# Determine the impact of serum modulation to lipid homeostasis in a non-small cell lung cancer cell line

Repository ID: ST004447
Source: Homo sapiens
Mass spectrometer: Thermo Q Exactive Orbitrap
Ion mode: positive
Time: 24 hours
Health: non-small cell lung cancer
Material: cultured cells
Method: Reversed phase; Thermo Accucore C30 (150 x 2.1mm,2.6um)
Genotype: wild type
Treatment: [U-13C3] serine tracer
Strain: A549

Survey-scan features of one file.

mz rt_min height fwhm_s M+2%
239.106 0.09 8.6e5 73 -
321.173 1.69 9.6e5 33 -
558.421 1.76 7.1e5 16 5
616.462 1.80 6.9e5 14 -
325.125 2.10 2.7e6 28 -
397.147 2.10 9.3e5 27 -
573.252 2.15 4.8e6 26 3
258.110 2.21 4.2e6 23 -
280.092 2.21 8.2e5 19 -
297.130 2.21 7.6e5 18 -
309.130 2.22 7.0e5 21 -
232.154 2.23 8.8e5 25 -
397.183 2.23 7.2e5 22 -
274.165 2.24 1.2e6 24 -
295.115 2.24 1.1e6 20 -
323.146 2.24 1.1e6 21 -
381.188 2.24 1.0e6 21 -
367.172 2.24 9.8e5 21 -
341.157 2.24 9.7e5 22 -
353.157 2.24 9.3e5 20 -
337.162 2.24 8.8e5 21 -
399.199 2.24 7.4e5 23 -
318.191 2.25 2.2e6 28 -
334.186 2.25 1.4e6 26 -
376.233 2.25 1.2e6 32 -
290.159 2.25 1.1e6 25 -
311.146 2.25 9.8e5 21 -
348.201 2.25 9.3e5 28 -
332.206 2.25 8.4e5 30 -
339.141 2.25 8.0e5 19 -
304.175 2.25 7.5e5 28 -
325.162 2.26 1.1e6 21 -
418.243 2.26 7.0e5 34 -
302.196 2.28 8.4e5 29 -
369.188 2.28 8.0e5 22 -
432.259 2.29 7.7e5 34 -
383.204 2.29 7.1e5 24 -
392.227 2.30 8.3e5 32 -
336.201 2.31 1.1e6 31 -
320.206 2.33 8.6e5 32 -
341.099 2.36 7.5e5 39 -
339.120 2.36 7.0e5 26 -
589.226 2.37 2.6e6 37 -
346.222 2.42 9.8e5 33 -
383.146 2.42 6.9e5 30 -
357.131 2.43 8.2e5 30 -
362.217 2.44 2.2e6 34 -
378.212 2.47 2.0e6 41 -
390.248 2.48 7.0e5 41 -
399.141 2.51 9.6e5 34 -
406.243 2.52 7.7e5 46 -
376.259 2.52 7.0e5 34 -
274.274 2.69 2.0e6 37 -
304.300 2.90 3.3e6 51 -
305.303 2.95 7.8e5 50 -
267.172 3.51 1.6e6 42 -
332.331 4.01 5.8e6 53 -
315.174 4.72 8.2e5 46 -
487.356 4.75 1.1e6 45 -
496.340 6.00 3.1e6 50 -
522.355 6.33 1.1e6 64 -
360.362 6.35 1.0e6 54 -
550.350 6.69 7.5e5 49 -
515.387 7.66 2.0e6 44 -
524.371 9.60 3.0e6 35 4
431.384 10.95 2.5e6 25 3
543.418 11.47 1.7e6 25 -
284.294 11.76 8.5e5 21 -
228.196 11.81 7.4e5 19 -
431.384 11.85 2.4e6 21 -
628.194 12.62 7.5e5 137 -
391.284 12.91 2.7e7 13 3
413.265 12.91 1.2e7 16 3
803.543 12.91 4.9e6 10 11
429.240 12.91 3.0e6 16 6
436.341 12.92 1.2e7 15 4
798.587 12.92 3.4e6 9 11
819.516 12.92 7.1e5 10 18
209.080 12.94 1.0e6 14 -
702.213 13.73 9.8e5 45 -
368.425 13.92 1.7e6 39 3
326.341 14.29 1.5e6 11 2
298.310 14.31 1.1e6 10 -
357.383 14.35 8.1e5 9 -
312.326 14.36 1.9e7 9 2
573.251 14.56 2.9e6 2 3
325.125 14.56 1.7e6 4 -
348.201 14.56 7.3e5 3 -
589.225 14.56 7.1e5 2 -
321.315 14.82 1.1e6 9 -
776.296 14.82 7.2e5 7 5
338.341 14.83 3.7e7 10 2
360.323 14.83 5.1e6 10 -
355.368 14.83 1.7e6 9 -
675.676 14.84 4.3e6 7 9
383.399 14.84 3.4e6 11 3
697.657 14.84 1.1e6 7 11
326.341 14.86 1.6e6 9 -
774.281 14.87 1.7e6 8 -
776.232 14.88 1.3e6 20 42
884.544 15.07 4.5e6 7 10
340.357 15.35 2.4e6 8 2
776.579 15.65 7.0e5 8 12
696.475 15.68 7.0e5 11 10
850.251 15.76 1.5e6 12 55
679.448 15.77 1.3e6 6 9
680.522 15.98 7.3e6 11 8
780.538 16.11 8.9e5 11 10
706.538 16.12 5.1e6 11 7
573.251 16.17 2.9e6 2 3
589.225 16.17 9.9e5 2 -
429.372 16.18 2.4e6 6 3
469.365 16.18 8.8e5 6 5
778.537 16.22 1.4e6 13 -
838.559 16.24 1.9e6 7 12
675.543 16.25 7.8e6 9 15
791.307 16.25 1.4e6 5 7
774.280 16.25 8.9e5 5 -
697.524 16.26 6.9e5 9 16
1373.825 16.31 8.1e5 6 43
678.506 16.33 2.4e7 10 8
700.488 16.34 1.4e6 10 -
804.553 16.42 2.2e6 15 20
704.522 16.46 3.1e7 21 10
701.559 16.46 1.3e7 8 11
710.614 16.46 7.9e6 8 7
723.540 16.46 1.3e6 8 15
732.596 16.46 7.3e5 7 10
726.503 16.47 2.0e6 19 -
924.269 16.48 1.8e6 9 67
366.372 16.50 1.1e6 15 -
531.407 16.56 1.4e6 15 -
694.538 16.56 9.4e5 10 -
754.537 16.58 2.2e6 10 9
340.357 16.63 9.6e5 8 -
677.558 16.72 9.0e5 8 68
730.538 16.75 2.4e7 28 13
855.653 16.75 2.2e6 5 12
877.634 16.75 7.2e5 6 13
752.519 16.80 1.4e6 23 -
689.559 16.86 6.4e6 9 9
692.522 16.93 5.6e6 10 7
537.165 17.00 1.3e6 17 -
780.553 17.03 1.4e7 10 -
536.165 17.03 3.1e6 21 -
538.162 17.03 6.9e5 18 -
802.535 17.04 7.3e5 9 -
720.544 17.06 7.6e5 23 -
718.538 17.07 8.6e6 24 -
693.600 17.07 2.0e6 6 8
715.582 17.07 1.0e6 6 9
998.288 17.09 1.8e6 8 83
664.527 17.16 2.1e6 12 8
1194.816 17.16 7.8e5 8 34
740.517 17.18 6.9e5 16 -
723.569 17.19 9.1e6 9 8
809.573 17.19 2.0e6 9 5
738.506 17.19 1.1e6 6 -
719.541 17.21 3.6e6 23 -
734.568 17.25 7.1e5 13 8
764.522 17.25 2.0e6 7 -
766.530 17.25 9.6e5 10 6
731.540 17.34 6.8e6 10 -
681.522 17.34 1.5e6 6 8
794.568 17.34 1.0e6 16 12
756.552 17.35 1.3e7 13 10
744.552 17.35 8.5e6 23 10
690.542 17.35 1.9e6 18 -
752.518 17.35 1.1e6 9 10
778.534 17.35 9.1e5 9 -
828.549 17.36 3.0e6 8 14
776.578 17.38 8.3e5 7 -
725.554 17.39 2.1e7 8 24
703.574 17.40 2.5e8 8 28
806.567 17.40 5.6e7 9 14
770.567 17.40 2.6e6 20 -
741.527 17.40 1.3e6 11 27
835.590 17.41 8.2e5 13 -
833.586 17.43 1.2e7 10 -
716.045 17.44 7.0e5 7 -
744.491 17.45 2.0e6 7 -
832.583 17.46 2.4e7 10 -
728.518 17.46 1.8e7 7 -
706.537 17.47 3.6e8 9 11
834.589 17.47 3.3e6 11 -
854.564 17.47 9.8e5 10 -
745.495 17.47 8.6e5 7 -
757.572 17.48 1.5e6 6 -
568.533 17.48 8.9e5 6 -
764.556 17.49 3.2e6 7 -
731.039 17.50 7.8e5 4 -
543.546 17.51 8.0e6 6 7
525.536 17.52 5.2e6 6 6
565.528 17.52 1.3e6 6 -
1297.072 17.53 7.3e5 5 30
791.575 17.53 6.9e5 11 -
738.643 17.54 5.4e6 7 12
1120.305 17.54 6.9e5 5 -
754.534 17.55 2.9e7 18 7
755.035 17.55 1.0e6 7 -
732.552 17.56 6.9e8 18 12
770.507 17.56 3.0e6 18 -
1109.314 17.56 7.7e5 5 -
764.519 17.57 3.2e6 6 50
743.541 17.57 1.7e6 7 -
790.571 17.57 1.1e6 8 -
822.520 17.57 8.4e5 16 -
729.590 17.59 3.3e6 7 -
700.571 17.63 1.6e6 6 41
758.567 17.64 3.0e8 19 12
782.567 17.64 1.2e8 8 -
780.549 17.64 1.2e7 23 -
790.535 17.64 2.9e6 7 36
1072.304 17.64 2.0e6 6 93
796.522 17.64 1.4e6 18 17
757.053 17.64 1.1e6 14 -
804.549 17.64 4.3e6 7 -
785.576 17.64 2.6e6 7 -
791.304 17.65 4.7e6 5 5
796.260 17.65 1.1e6 5 -
678.541 17.65 1.1e6 10 -
774.278 17.66 2.3e6 5 -
744.492 17.66 1.3e6 6 -
831.567 17.67 1.1e6 11 -
808.583 17.69 7.1e7 9 13
722.511 17.69 2.0e7 6 18
766.571 17.69 5.2e6 9 12
830.564 17.70 2.3e6 10 -
793.591 17.70 1.1e6 11 -
745.495 17.70 7.6e5 6 -
690.505 17.73 4.3e6 7 54
748.525 17.73 3.5e6 8 27
792.588 17.75 2.4e6 11 -
693.514 17.75 7.5e5 7 -
762.578 17.77 9.5e5 18 -
716.521 17.79 1.1e7 7 30
599.502 17.79 9.3e5 6 -
740.520 17.80 1.1e7 6 61
705.589 17.81 5.8e7 7 91
727.572 17.81 2.5e6 9 93
614.178 17.81 1.1e6 12 -
575.501 17.81 1.1e6 8 -
710.509 17.81 9.1e5 6 15
610.183 17.82 3.3e7 13 34
627.533 17.82 1.2e6 6 -
904.589 17.82 4.7e6 6 18
766.537 17.84 2.1e7 7 -
766.555 17.84 3.3e6 6 -
577.518 17.84 1.8e6 7 8
355.069 17.84 8.3e5 25 -
788.518 17.85 1.5e6 7 -
625.517 17.85 1.2e6 7 -
724.528 17.87 9.0e5 8 38
790.572 17.90 4.5e6 10 12
809.604 17.90 1.2e6 6 -
668.617 17.92 9.5e5 7 14
704.558 17.92 9.2e5 23 -
817.591 17.93 8.7e5 11 -
856.581 17.94 1.0e6 9 -
717.590 17.95 3.3e6 7 19
765.536 17.95 1.4e6 11 -
791.552 17.96 8.0e5 9 -
720.553 17.97 3.3e7 10 10
816.589 17.97 1.7e6 12 -
834.600 17.98 2.3e7 13 14
742.537 17.98 5.7e6 7 25
815.552 17.98 1.2e6 6 12
736.526 17.98 6.9e5 7 17
636.495 17.99 9.8e5 9 -
705.365 18.00 1.1e6 5 -
682.289 18.00 1.0e6 5 -
1341.587 18.00 6.9e5 4 -
712.524 18.01 7.9e5 11 -
660.307 18.02 1.2e7 5 3
677.334 18.02 8.0e6 5 3
1336.634 18.02 4.1e6 5 16
338.341 18.02 2.9e6 28 -
1319.606 18.02 1.8e6 5 18
784.583 18.02 7.5e7 22 13
690.542 18.02 1.7e7 9 8
860.615 18.02 9.2e6 9 15
748.527 18.04 4.4e7 7 22
770.508 18.04 4.9e6 6 24
369.351 18.04 1.8e6 6 -
261.087 18.04 8.9e5 7 -
746.569 18.05 1.2e8 10 12
607.507 18.05 7.9e5 7 -
656.524 18.05 7.5e5 6 -
698.511 18.07 9.2e5 13 19
772.584 18.08 5.3e7 15 12
751.599 18.08 2.7e7 9 10
716.558 18.08 2.4e7 19 8
818.604 18.08 3.4e6 10 14
1146.324 18.08 2.1e6 6 96
796.523 18.08 9.1e5 7 26
750.593 18.08 8.2e5 7 -
774.542 18.09 7.3e6 7 23
794.565 18.09 2.1e6 12 -
814.572 18.12 2.9e6 7 -
551.328 18.12 1.6e6 7 -
828.588 18.12 7.6e5 6 16
982.615 18.12 7.5e5 7 -
788.556 18.12 7.3e5 9 -
663.453 18.13 1.3e8 7 10
766.573 18.13 2.0e7 10 -
1342.926 18.13 1.4e7 5 39
723.510 18.13 3.4e6 7 10
327.077 18.13 2.0e6 6 -
1370.955 18.13 1.6e6 6 50
775.592 18.13 1.1e6 14 -
738.540 18.13 1.0e6 18 -
495.265 18.13 8.4e5 6 -
721.506 18.13 7.4e5 6 -
680.479 18.14 1.1e8 7 11
708.511 18.14 2.0e7 7 11
792.589 18.14 1.4e7 16 -
607.390 18.14 6.0e6 7 8
796.584 18.14 2.1e6 23 12
835.621 18.14 1.1e6 5 -
685.434 18.15 6.7e6 6 9
764.573 18.15 1.7e6 9 -
822.599 18.15 1.2e6 19 -
701.408 18.15 1.0e6 7 -
906.605 18.15 8.0e5 6 18
736.527 18.17 1.1e6 5 -
788.519 18.17 8.1e5 5 90
768.545 18.18 1.5e7 6 7
766.538 18.18 1.2e7 6 -
704.522 18.18 1.4e6 7 -
625.518 18.18 9.6e5 6 -
692.558 18.19 2.3e7 13 9
714.541 18.19 1.1e6 8 -
709.553 18.20 4.9e6 5 9
530.477 18.20 6.9e5 7 -
730.537 18.22 2.5e6 6 -
832.581 18.22 9.8e5 22 -
371.101 18.22 7.2e5 467 -
674.511 18.23 8.6e6 6 13
891.299 18.23 7.8e5 5 -
494.565 18.24 2.1e6 6 6
556.493 18.25 1.1e6 7 -
724.527 18.26 1.3e8 6 20
746.510 18.26 8.0e6 7 12
583.508 18.26 3.0e6 6 8
768.491 18.29 9.1e5 9 18
785.604 18.30 1.8e6 6 -
750.542 18.31 3.0e7 7 21
810.599 18.31 2.7e7 21 12
742.574 18.31 1.3e7 10 -
798.599 18.31 6.0e6 10 13
768.588 18.32 4.5e7 7 11
790.571 18.32 1.4e6 7 -
596.565 18.32 1.1e6 6 11
794.604 18.33 2.0e7 7 12
836.615 18.33 1.1e7 7 11
740.555 18.33 1.7e6 10 -
772.524 18.35 2.0e6 9 -
956.846 18.35 8.7e5 5 20
718.574 18.36 6.0e7 12 10
834.599 18.36 1.8e7 6 -
756.551 18.36 9.3e6 5 -
820.620 18.36 9.5e5 6 17
684.202 18.38 4.9e7 8 47
744.589 18.38 1.9e7 14 9
734.569 18.39 4.3e8 7 11
550.627 18.39 4.8e6 6 7
540.525 18.39 1.0e6 5 -
520.508 18.40 1.7e6 5 -
759.069 18.40 1.1e6 6 -
689.196 18.40 7.9e5 9 -
731.605 18.41 1.0e7 7 27
538.518 18.41 2.4e6 6 -
766.674 18.41 2.0e6 7 -
906.604 18.41 9.2e5 6 -
705.559 18.41 9.1e5 8 -
783.568 18.41 1.3e7 15 -
726.543 18.41 6.5e6 7 29
771.573 18.41 3.1e6 10 -
1151.363 18.41 2.3e6 7 -
1138.355 18.41 9.0e5 6 -
700.526 18.42 5.3e6 7 18
1152.868 18.42 1.1e6 7 -
773.079 18.42 7.6e5 9 -
799.540 18.43 1.4e6 12 -
1162.855 18.43 1.3e6 8 -
759.072 18.43 6.9e5 5 -
1152.366 18.44 2.2e6 7 -
704.557 18.44 1.8e6 17 -
760.584 18.45 1.7e9 10 13
803.629 18.45 1.3e7 10 14
520.435 18.45 1.2e6 14 -
220.838 18.45 1.0e6 10 -
783.065 18.46 1.0e6 10 -
1162.354 18.46 7.2e5 9 -
571.577 18.47 4.1e6 6 9
553.567 18.48 2.3e6 6 13
1164.370 18.48 1.4e6 6 -
730.573 18.49 2.8e6 10 -
1220.342 18.49 1.3e6 7 -
1163.356 18.49 9.6e5 8 -
